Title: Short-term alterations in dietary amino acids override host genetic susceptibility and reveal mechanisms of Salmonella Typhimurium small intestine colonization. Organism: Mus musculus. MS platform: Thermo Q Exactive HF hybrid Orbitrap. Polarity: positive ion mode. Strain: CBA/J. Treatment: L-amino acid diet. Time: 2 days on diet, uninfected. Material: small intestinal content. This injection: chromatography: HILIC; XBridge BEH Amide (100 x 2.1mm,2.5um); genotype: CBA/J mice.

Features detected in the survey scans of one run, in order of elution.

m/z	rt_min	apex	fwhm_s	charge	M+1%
846.3082	11.47	4.9e5	10	-	-
125.9863	11.47	3.1e6	1	-	-
74.0964	11.47	2.7e6	1	-	-
84.9602	11.48	1.2e6	2	-	-
470.2347	11.53	1.2e6	8	1	21
167.0130	11.54	1.0e6	4	-	-
74.0964	11.55	2.8e6	3	-	-
146.1653	11.55	2.1e6	3	-	-
419.2613	11.56	1.2e6	6	1	17
577.9510	11.56	8.1e5	7	-	-
677.1972	11.56	4.4e5	6	2	52
577.6168	11.57	9.7e5	7	1	18
578.2853	11.57	3.9e5	7	-	-
612.2612	11.60	8.0e5	10	-	-
74.0964	11.62	2.8e6	5	-	-
125.9863	11.63	1.6e6	2	-	-
125.9863	11.64	1.5e6	1	-	-
568.2714	11.64	3.9e5	13	1	27
666.2452	11.68	2.8e6	5	1	27
688.2272	11.69	1.5e6	5	1	26
74.0964	11.71	2.8e6	5	-	-
74.0965	11.71	2.7e6	2	-	-
308.2180	11.71	8.1e5	18	-	-
74.0964	11.75	2.8e6	4	-	-
125.9863	11.75	1.2e6	4	-	-
74.0964	11.78	2.7e6	1	-	-
125.9863	11.81	1.0e6	2	-	-
146.1653	11.83	1.3e6	2	-	-
118.0862	11.83	8.8e5	12	-	-
162.0762	11.85	5.6e5	14	-	-
146.1653	11.86	1.3e6	3	-	-
74.0964	11.87	2.8e6	6	-	-
309.1656	11.87	1.8e6	23	-	-
125.9863	11.87	9.5e5	2	-	-
633.2714	11.88	1.6e6	10	1	26
758.2235	11.88	4.3e5	6	2	60
74.0964	11.89	2.8e6	2	-	-
118.0862	11.89	8.6e5	1	-	-
74.0964	11.91	2.8e6	2	-	-
576.3050	11.91	4.1e5	5	2	53
125.9863	11.94	8.3e5	4	-	-
118.0862	11.95	9.0e5	3	-	-
162.0762	11.95	5.5e5	5	-	-
74.0964	11.96	2.7e6	3	-	-
74.0964	12.00	2.6e6	1	-	-
162.0762	12.01	5.2e5	2	-	-
74.0964	12.01	2.7e6	5	-	-
118.0862	12.01	8.6e5	2	-	-
74.0964	12.03	2.6e6	2	-	-
146.1653	12.03	9.1e5	3	-	-
74.0964	12.04	2.5e6	1	-	-
162.0762	12.05	5.2e5	3	-	-
74.0964	12.08	2.6e6	1	-	-
74.0964	12.09	2.6e6	3	-	-
125.9863	12.10	7.2e5	3	-	-
118.0862	12.12	9.3e5	3	-	-
74.0964	12.13	2.7e6	4	-	-
146.1653	12.13	9.4e5	7	-	-
839.2498	12.13	4.1e5	7	-	-
125.9863	12.13	7.4e5	9	-	-
278.1235	12.14	7.5e5	8	1	12
280.1391	12.15	4.0e5	7	-	-
309.1656	12.16	2.1e6	9	1	14
471.2186	12.16	1.1e6	7	1	19
328.1390	12.16	5.7e5	7	1	16
282.1183	12.16	3.8e5	7	1	11
445.2698	12.16	4.2e5	8	-	-
162.0762	12.17	5.7e5	7	-	-
118.0862	12.20	8.9e5	4	-	-
162.0762	12.20	5.5e5	4	-	-
74.0964	12.21	2.6e6	1	-	-
74.0964	12.24	2.6e6	1	-	-
74.0964	12.24	2.7e6	1	-	-
74.0964	12.25	2.5e6	2	-	-
162.0761	12.27	5.2e5	2	-	-
74.0964	12.32	2.6e6	1	-	-
146.1652	12.36	7.1e5	12	-	-
74.0964	12.38	2.3e6	1	-	-
918.3293	12.38	1.5e6	5	2	71
328.1390	12.38	8.2e5	7	1	16
280.1391	12.39	5.9e5	7	1	11
282.1183	12.40	5.3e5	7	1	11
74.0964	12.41	2.6e6	3	-	-
118.0862	12.41	9.5e5	10	-	-
74.0964	12.45	2.7e6	1	-	-
118.0861	12.46	9.3e5	3	-	-
125.9862	12.46	5.9e5	4	-	-
74.0964	12.47	2.5e6	2	-	-
74.0964	12.48	2.5e6	1	-	-
74.0964	12.48	2.6e6	1	-	-
125.9863	12.48	5.6e5	3	-	-
118.0862	12.49	9.3e5	2	-	-
162.0761	12.49	5.6e5	13	-	-
74.0964	12.50	2.6e6	2	-	-
125.9862	12.54	5.2e5	2	-	-
74.0964	12.59	2.5e6	2	-	-
118.0862	12.59	9.8e5	3	-	-
278.1234	12.60	1.2e6	9	1	12
471.2185	12.60	9.7e5	8	1	21
282.1183	12.60	7.3e5	7	-	-
116.0705	12.60	3.9e5	37	-	-
309.1655	12.61	2.4e6	9	1	13
328.1390	12.61	1.1e6	7	1	17
280.1391	12.61	7.3e5	7	1	13
342.1394	12.61	5.1e5	5	1	13
162.0761	12.61	6.0e5	7	-	-
319.1328	12.61	5.7e5	10	-	-
294.1546	12.61	4.8e5	7	1	13
118.0862	12.65	9.6e5	4	-	-
162.0761	12.66	6.2e5	6	-	-
74.0964	12.67	2.7e6	7	-	-
125.9863	12.67	5.1e5	2	-	-
74.0964	12.69	2.7e6	1	-	-
125.9863	12.69	5.4e5	6	-	-
118.0862	12.70	1.0e6	4	-	-
74.0964	12.71	2.6e6	2	-	-
118.0862	12.77	9.3e5	2	-	-
74.0964	12.78	2.6e6	3	-	-
118.0861	12.80	9.6e5	3	-	-
471.2184	12.81	8.8e5	8	1	20
294.1546	12.81	4.2e5	7	-	-
280.1390	12.81	6.9e5	8	-	-
342.1393	12.81	4.7e5	6	-	-
328.1389	12.81	1.1e6	7	1	17
282.1183	12.81	6.6e5	8	1	12
125.9862	12.83	4.6e5	2	-	-
74.0964	12.84	2.5e6	1	-	-
74.0964	12.85	2.5e6	1	-	-
162.0761	12.85	6.2e5	2	-	-
146.1652	12.85	4.3e5	4	-	-
118.0862	12.85	9.8e5	2	-	-
74.0964	12.86	2.6e6	2	-	-
118.0861	12.88	9.5e5	1	-	-
125.9862	12.89	4.7e5	3	-	-
162.0761	12.89	5.9e5	2	-	-
74.0964	12.91	2.5e6	3	-	-
162.0761	12.91	5.8e5	5	-	-
125.9862	12.93	4.8e5	2	-	-
74.0964	12.94	2.5e6	2	-	-
118.0861	12.94	9.7e5	5	-	-
74.0964	12.95	2.5e6	1	-	-
74.0964	12.96	2.5e6	2	-	-
118.0861	12.98	9.6e5	2	-	-
162.0761	12.99	5.8e5	3	-	-
342.1393	12.99	4.5e5	6	1	14
309.1655	13.00	1.9e6	69	-	-
74.0964	13.00	2.4e6	2	-	-
118.0861	13.01	9.2e5	1	-	-
74.0964	13.04	2.5e6	3	-	-
125.9862	13.04	4.7e5	7	-	-
162.0761	13.09	6.0e5	2	-	-
74.0964	13.10	2.5e6	2	-	-
125.9862	13.12	4.3e5	2	-	-
74.0964	13.12	2.5e6	6	-	-
162.0761	13.14	6.0e5	4	-	-
125.9862	13.15	4.3e5	2	-	-
118.0862	13.18	9.5e5	2	-	-
162.0761	13.21	6.0e5	2	-	-
125.9862	13.21	4.3e5	3	-	-
118.0861	13.21	1.0e6	3	-	-
74.0964	13.22	2.5e6	1	-	-
118.0862	13.22	9.9e5	3	-	-
162.0761	13.23	6.0e5	2	-	-
125.9862	13.23	4.5e5	2	-	-
74.0964	13.24	2.4e6	1	-	-
125.9862	13.26	4.2e5	2	-	-
74.0964	13.26	2.4e6	1	-	-
162.0761	13.27	6.0e5	3	-	-
74.0964	13.30	2.5e6	6	-	-
125.9863	13.30	4.3e5	3	-	-
125.9862	13.34	4.1e5	1	-	-
162.0761	13.35	6.0e5	3	-	-
162.0761	13.36	5.8e5	1	-	-
125.9862	13.37	4.1e5	2	-	-
74.0964	13.37	2.3e6	2	-	-
74.0964	13.38	2.5e6	3	-	-
118.0862	13.38	9.5e5	1	-	-
125.9862	13.38	4.1e5	2	-	-
162.0761	13.39	6.0e5	2	-	-
74.0964	13.41	2.4e6	1	-	-
118.0861	13.41	9.9e5	1	-	-
162.0761	13.41	6.0e5	2	-	-
74.0964	13.42	2.5e6	2	-	-
74.0964	13.44	2.4e6	1	-	-
134.0812	13.44	3.9e5	13	-	-
162.0761	13.47	6.2e5	4	-	-
74.0964	13.50	2.2e6	1	-	-
74.0964	13.51	2.4e6	1	-	-
162.0761	13.51	5.9e5	1	-	-
125.9862	13.51	4.1e5	3	-	-
74.0964	13.52	2.3e6	1	-	-
125.9862	13.54	4.1e5	5	-	-
74.0964	13.54	2.4e6	3	-	-
118.0861	13.57	9.9e5	7	-	-
162.0761	13.57	6.0e5	5	-	-
74.0964	13.59	2.4e6	3	-	-
74.0964	13.60	2.2e6	2	-	-
74.0964	13.62	2.4e6	4	-	-
74.0964	13.66	2.3e6	1	-	-
125.9863	13.66	3.8e5	6	-	-
